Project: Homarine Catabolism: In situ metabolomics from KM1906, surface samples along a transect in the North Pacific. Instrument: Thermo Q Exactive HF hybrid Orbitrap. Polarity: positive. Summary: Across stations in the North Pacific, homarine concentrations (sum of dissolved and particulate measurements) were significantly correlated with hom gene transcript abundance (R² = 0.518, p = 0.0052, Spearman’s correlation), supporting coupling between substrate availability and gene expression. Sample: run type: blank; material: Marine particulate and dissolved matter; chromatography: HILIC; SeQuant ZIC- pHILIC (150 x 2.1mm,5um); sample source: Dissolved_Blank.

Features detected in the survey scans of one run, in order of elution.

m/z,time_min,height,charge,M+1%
399.891,1.13,1.7e4,-,-
188.128,1.13,1.7e4,-,-
60.058,1.13,1.7e4,-,-
227.201,1.15,1.6e4,-,-
126.066,1.16,2.0e4,-,-
227.372,1.16,1.7e4,-,-
425.267,1.18,1.7e4,-,-
194.997,1.18,1.5e4,-,-
141.113,1.21,7.0e4,-,-
231.159,1.21,1.5e4,-,-
256.059,1.22,2.0e4,-,-
420.332,1.22,1.9e4,-,-
210.028,1.22,1.6e4,-,-
355.368,1.24,2.2e4,-,-
278.903,1.24,2.1e4,-,-
399.394,1.26,4.7e4,-,-
360.180,1.26,2.7e4,-,-
240.232,1.26,1.8e4,-,-
381.385,1.26,1.5e4,-,-
306.181,1.26,1.5e4,-,-
399.109,1.27,2.3e4,-,-
497.970,1.27,1.6e4,-,-
258.279,1.27,1.6e4,-,-
478.865,1.29,2.2e4,-,-
264.160,1.29,1.7e4,-,-
139.050,1.29,1.5e4,-,-
138.066,1.30,2.3e4,-,-
188.948,1.30,1.4e4,-,-
231.159,1.32,1.7e4,-,-
438.379,1.35,1.7e4,-,-
60.082,1.35,1.5e4,-,-
95.019,1.38,1.7e4,-,-
354.051,1.40,3.6e4,-,-
170.118,1.40,1.7e4,-,-
240.232,1.40,1.6e4,-,-
702.214,1.41,3.7e4,1,54
312.040,1.41,2.3e4,-,-
371.101,1.41,2.2e4,-,-
335.011,1.43,8.1e4,-,-
554.176,1.43,6.0e4,1,44
628.195,1.43,4.9e4,1,64
708.512,1.43,4.1e4,-,-
776.232,1.43,2.9e4,-,-
271.275,1.43,1.5e4,-,-
560.471,1.45,4.1e4,1,37
532.440,1.45,3.9e4,-,-
480.158,1.45,3.9e4,1,45
297.082,1.45,3.2e4,-,-
463.131,1.45,2.8e4,-,-
777.233,1.45,2.4e4,-,-
389.112,1.46,3.5e4,-,-
208.170,1.46,2.0e4,-,-
406.138,1.46,1.8e4,-,-
416.373,1.46,1.7e4,-,-
164.107,1.46,1.5e4,-,-
223.064,1.48,3.3e4,-,-
288.290,1.48,2.8e4,-,-
343.154,1.48,2.0e4,-,-
227.369,1.48,1.8e4,-,-
610.185,1.48,1.6e4,-,-
278.211,1.48,1.5e4,-,-
364.197,1.49,4.4e4,-,-
157.097,1.49,1.6e4,-,-
431.384,1.49,1.6e4,-,-
381.384,1.49,1.6e4,-,-
488.301,1.51,2.9e4,-,-
193.134,1.51,2.6e4,-,-
316.285,1.51,1.6e4,-,-
119.086,1.53,4.9e4,-,-
473.265,1.53,4.6e4,-,-
319.139,1.53,4.0e4,-,-
172.097,1.53,1.5e4,-,-
264.144,1.54,8.2e4,-,-
150.027,1.54,3.2e4,-,-
268.154,1.54,2.7e4,-,-
330.264,1.54,2.1e4,-,-
280.175,1.56,5.0e4,-,-
277.128,1.56,2.6e4,-,-
292.223,1.57,4.6e4,-,-
322.186,1.57,3.6e4,-,-
332.186,1.57,2.5e4,-,-
228.105,1.57,2.4e4,-,-
185.154,1.59,5.3e4,-,-
269.175,1.59,5.3e4,-,-
287.179,1.59,5.2e4,-,-
239.164,1.59,5.1e4,-,-
314.233,1.59,5.0e4,-,-
267.195,1.59,4.3e4,-,-
284.222,1.59,3.4e4,-,-
250.201,1.59,3.2e4,-,-
227.103,1.59,2.6e4,-,-
328.223,1.59,2.3e4,-,-
281.139,1.59,1.9e4,-,-
282.170,1.59,1.9e4,-,-
312.253,1.59,1.8e4,-,-
313.996,1.61,6.5e4,-,-
250.165,1.61,5.8e4,-,-
391.961,1.61,4.2e4,-,-
296.207,1.61,3.4e4,-,-
237.185,1.61,3.1e4,-,-
233.175,1.61,3.1e4,-,-
256.191,1.61,3.1e4,-,-
189.149,1.61,2.6e4,-,-
266.160,1.61,2.3e4,-,-
270.206,1.61,2.3e4,-,-
181.014,1.61,2.0e4,-,-
104.107,1.61,1.7e4,-,-
280.212,1.62,7.7e4,-,-
140.011,1.62,2.6e4,-,-
302.196,1.62,1.9e4,-,-
286.201,1.64,5.9e4,-,-
199.133,1.64,5.2e4,-,-
316.189,1.64,5.0e4,-,-
261.110,1.64,3.7e4,-,-
327.068,1.64,3.6e4,-,-
254.139,1.64,3.6e4,-,-
288.181,1.64,3.4e4,-,-
396.916,1.64,3.1e4,-,-
182.027,1.64,2.4e4,-,-
246.134,1.64,2.2e4,-,-
236.149,1.64,2.2e4,-,-
99.081,1.64,2.1e4,-,-
168.110,1.64,1.9e4,-,-
199.049,1.64,1.9e4,-,-
157.122,1.65,7.8e4,-,-
216.159,1.65,6.9e4,-,-
272.143,1.65,6.7e4,-,-
197.154,1.65,6.6e4,-,-
492.324,1.65,6.0e4,-,-
213.148,1.65,5.3e4,-,-
186.185,1.65,3.4e4,-,-
249.170,1.65,3.2e4,-,-
293.196,1.65,3.0e4,-,-
160.023,1.65,2.7e4,-,-
251.164,1.65,2.6e4,-,-
142.004,1.65,2.6e4,-,-
223.169,1.65,2.4e4,-,-
221.138,1.67,7.6e4,-,-
183.138,1.67,5.9e4,-,-
309.227,1.67,5.1e4,-,-
105.070,1.67,5.1e4,-,-
192.123,1.67,4.3e4,-,-
326.254,1.67,4.2e4,-,-
335.978,1.67,3.9e4,-,-
221.154,1.67,3.8e4,-,-
204.123,1.67,3.0e4,-,-
469.938,1.67,3.0e4,-,-
274.165,1.67,2.3e4,-,-
397.141,1.67,2.2e4,-,-
229.143,1.67,2.1e4,-,-
294.155,1.67,2.1e4,-,-
279.180,1.67,2.1e4,-,-
250.051,1.68,8.0e4,-,-
238.165,1.68,8.0e4,-,-
172.170,1.68,7.6e4,-,-
177.149,1.68,7.0e4,-,-
178.123,1.68,5.7e4,-,-
266.196,1.68,5.3e4,-,-
354.099,1.68,5.1e4,-,-
258.206,1.68,4.1e4,-,-
244.154,1.68,3.8e4,-,-
326.175,1.68,3.2e4,-,-
249.185,1.68,3.2e4,-,-
302.233,1.68,2.9e4,-,-
353.936,1.68,2.7e4,-,-
105.043,1.68,2.6e4,-,-
344.159,1.68,2.4e4,-,-
123.081,1.70,7.4e4,-,-
147.102,1.70,6.8e4,-,-
363.175,1.70,6.7e4,-,-
261.121,1.70,6.2e4,-,-
165.091,1.70,6.2e4,-,-
266.081,1.70,6.1e4,-,-
268.212,1.70,5.6e4,-,-
211.133,1.70,5.6e4,-,-
233.078,1.70,5.0e4,-,-
186.113,1.70,4.8e4,-,-
296.243,1.70,4.4e4,-,-
258.170,1.70,4.2e4,-,-
211.169,1.70,4.0e4,-,-
215.164,1.70,3.8e4,-,-
135.081,1.70,3.8e4,-,-
151.097,1.70,3.6e4,-,-
206.139,1.70,3.6e4,-,-
151.075,1.70,3.4e4,-,-
193.159,1.70,3.3e4,-,-
222.149,1.70,3.1e4,-,-
202.122,1.70,2.8e4,-,-
316.212,1.70,2.4e4,-,-
301.158,1.70,2.2e4,-,-
220.170,1.70,2.1e4,-,-
149.133,1.70,1.7e4,-,-
230.140,1.71,8.2e4,-,-
199.169,1.71,6.0e4,-,-
177.112,1.71,5.7e4,-,-
155.070,1.71,5.6e4,-,-
232.191,1.71,5.5e4,-,-
120.081,1.71,4.5e4,-,-
77.039,1.71,4.4e4,-,-
129.091,1.71,4.2e4,-,-
304.248,1.71,4.1e4,-,-
159.030,1.71,3.9e4,-,-
177.127,1.71,2.9e4,-,-
227.128,1.71,2.9e4,-,-
242.175,1.71,2.7e4,-,-
227.164,1.73,6.1e4,-,-
225.149,1.73,5.3e4,-,-
157.086,1.73,4.5e4,-,-
216.123,1.73,3.6e4,-,-
268.154,1.73,3.6e4,-,-
254.175,1.73,3.2e4,-,-
316.248,1.73,3.2e4,-,-
238.180,1.73,2.9e4,-,-
173.165,1.73,2.9e4,-,-
249.160,1.73,2.8e4,-,-
174.149,1.73,2.7e4,-,-
187.096,1.73,2.6e4,-,-
680.480,1.73,2.4e4,-,-
131.107,1.74,7.9e4,-,-
111.081,1.74,7.4e4,-,-
145.122,1.74,7.0e4,-,-
252.067,1.74,6.7e4,-,-
181.086,1.74,5.1e4,-,-
91.042,1.74,5.1e4,-,-
145.134,1.74,4.3e4,-,-
288.217,1.74,3.7e4,-,-
235.169,1.74,3.1e4,-,-
234.170,1.74,2.6e4,-,-
216.092,1.74,2.5e4,-,-
251.127,1.74,2.5e4,-,-
197.117,1.76,6.2e4,-,-
111.044,1.76,5.6e4,-,-
127.112,1.76,5.4e4,-,-
237.148,1.76,5.3e4,-,-
124.112,1.76,4.3e4,-,-
247.111,1.76,4.3e4,-,-
260.186,1.76,4.2e4,-,-
254.223,1.76,3.9e4,-,-
150.128,1.76,3.3e4,-,-
123.044,1.76,3.1e4,-,-
179.107,1.76,3.1e4,-,-
167.143,1.76,2.9e4,-,-
248.164,1.76,2.9e4,-,-
140.071,1.76,2.8e4,-,-
177.091,1.76,2.5e4,-,-
189.091,1.76,2.4e4,-,-
164.107,1.77,7.9e4,-,-
218.139,1.77,7.2e4,-,-
172.146,1.77,7.1e4,-,-
72.045,1.77,3.6e4,-,-
99.044,1.77,3.0e4,-,-
157.142,1.77,2.1e4,-,-
237.170,1.79,6.2e4,-,-
182.081,1.79,4.9e4,-,-
218.175,1.79,2.9e4,-,-
71.050,1.79,2.9e4,-,-
150.091,1.80,7.9e4,-,-
379.332,1.80,7.4e4,-,-
130.123,1.80,7.3e4,-,-
113.060,1.80,4.5e4,-,-
194.139,1.80,4.3e4,-,-
232.154,1.80,4.2e4,-,-
476.307,1.80,4.1e4,-,-
318.238,1.80,3.9e4,-,-
234.185,1.80,3.7e4,-,-
133.101,1.80,3.3e4,-,-
137.107,1.80,2.7e4,-,-
204.159,1.80,2.2e4,-,-
217.191,1.82,7.1e4,-,-
237.196,1.82,6.3e4,-,-
243.243,1.82,3.4e4,-,-
122.097,1.83,7.9e4,-,-
82.053,1.83,3.9e4,-,-
151.097,1.83,3.0e4,-,-
201.112,1.83,3.0e4,-,-
273.181,1.83,2.7e4,-,-
204.123,1.83,2.6e4,-,-
300.169,1.85,7.1e4,-,-
97.040,1.85,7.1e4,-,-
176.107,1.85,6.3e4,-,-
165.102,1.85,6.1e4,-,-
69.045,1.85,5.8e4,-,-
86.097,1.85,5.8e4,-,-
96.056,1.85,4.7e4,-,-
153.127,1.85,4.1e4,-,-
120.056,1.85,3.9e4,-,-
110.072,1.85,3.9e4,-,-
179.092,1.85,3.7e4,-,-
339.088,1.85,3.6e4,-,-
273.254,1.85,3.5e4,-,-
106.066,1.85,3.5e4,-,-
318.180,1.85,3.0e4,-,-
262.144,1.85,2.3e4,-,-
240.066,1.86,8.3e4,-,-
186.149,1.86,7.0e4,-,-
166.123,1.86,6.9e4,-,-
332.220,1.86,5.9e4,-,-
85.051,1.86,4.8e4,-,-
129.102,1.86,4.2e4,-,-
134.097,1.86,4.0e4,-,-
138.055,1.86,3.6e4,-,-
290.196,1.86,3.0e4,-,-
335.978,1.86,3.0e4,-,-
227.364,1.86,2.9e4,-,-
264.102,1.86,2.5e4,-,-
111.067,1.86,2.5e4,-,-
198.128,1.86,2.3e4,-,-
185.129,1.86,2.2e4,-,-
139.112,1.88,7.8e4,-,-
91.030,1.88,6.7e4,-,-
346.175,1.88,6.6e4,-,-
93.070,1.88,6.2e4,-,-
223.154,1.88,4.7e4,-,-
210.149,1.88,4.5e4,-,-
226.144,1.88,4.4e4,-,-
254.175,1.88,4.2e4,-,-
113.096,1.88,4.1e4,-,-
324.167,1.88,4.0e4,-,-
148.112,1.88,4.0e4,-,-
172.097,1.88,3.9e4,-,-
81.070,1.88,3.8e4,-,-
133.084,1.88,3.7e4,-,-
285.149,1.88,3.6e4,-,-
103.076,1.88,3.6e4,-,-
536.165,1.88,3.1e4,-,-
99.081,1.88,3.0e4,-,-
243.207,1.88,2.7e4,-,-
235.080,1.88,2.5e4,-,-
184.819,1.88,2.5e4,-,-
173.137,1.88,2.2e4,-,-
159.113,1.89,7.3e4,-,-
302.185,1.89,6.8e4,-,-
278.081,1.89,6.1e4,-,-
127.075,1.89,5.6e4,-,-
193.002,1.89,4.9e4,-,-
228.160,1.89,4.4e4,-,-
105.045,1.89,4.4e4,-,-
327.201,1.89,4.2e4,-,-
225.110,1.89,4.1e4,-,-
242.223,1.89,4.1e4,-,-
196.096,1.89,4.1e4,-,-
243.055,1.89,3.8e4,-,-
318.028,1.89,3.6e4,-,-
124.076,1.89,2.4e4,-,-
345.168,1.91,6.0e4,-,-
122.060,1.91,5.5e4,-,-
226.053,1.91,3.2e4,-,-
135.117,1.91,3.2e4,-,-
121.101,1.92,6.8e4,-,-
67.042,1.92,2.9e4,-,-
66.035,1.92,2.8e4,-,-
348.248,1.94,6.3e4,-,-
133.086,1.94,5.9e4,-,-
208.170,1.94,4.4e4,-,-
192.066,1.94,3.9e4,-,-
257.153,1.94,3.9e4,-,-
187.126,1.94,3.1e4,-,-
227.164,1.94,2.9e4,-,-
186.185,1.94,2.8e4,-,-
219.047,1.94,2.6e4,-,-
284.174,1.94,1.9e4,-,-
196.155,1.95,8.3e4,-,-
121.029,1.95,7.8e4,-,-
180.175,1.95,6.5e4,-,-
266.173,1.95,5.0e4,-,-
312.041,1.95,3.1e4,-,-
163.148,1.95,3.0e4,-,-
317.280,1.95,2.6e4,-,-
112.087,1.95,2.3e4,-,-
474.894,1.95,2.2e4,-,-
229.155,1.97,4.0e4,-,-
260.186,1.97,3.4e4,-,-
93.045,1.97,2.8e4,-,-
212.032,1.97,2.8e4,-,-
314.148,1.97,2.7e4,-,-
315.149,1.97,2.6e4,-,-
108.045,1.97,2.5e4,-,-
128.144,1.97,2.4e4,-,-
191.111,1.97,2.3e4,-,-
212.128,1.97,2.1e4,-,-
144.927,1.97,2.1e4,-,-
201.160,1.99,4.8e4,-,-
284.140,1.99,4.2e4,-,-
302.244,1.99,4.0e4,-,-
185.165,1.99,3.9e4,-,-
199.144,1.99,3.2e4,-,-
137.059,1.99,3.2e4,-,-
84.081,1.99,3.0e4,-,-
91.051,1.99,2.9e4,-,-
139.018,1.99,2.8e4,-,-
192.160,1.99,2.7e4,-,-
110.097,1.99,2.5e4,-,-
68.050,1.99,2.1e4,-,-
292.212,1.99,2.0e4,-,-
195.088,1.99,1.9e4,-,-
121.086,2.00,8.0e4,-,-
85.065,2.00,4.7e4,-,-
123.097,2.00,3.2e4,-,-
279.134,2.00,3.2e4,-,-
286.212,2.00,2.7e4,-,-
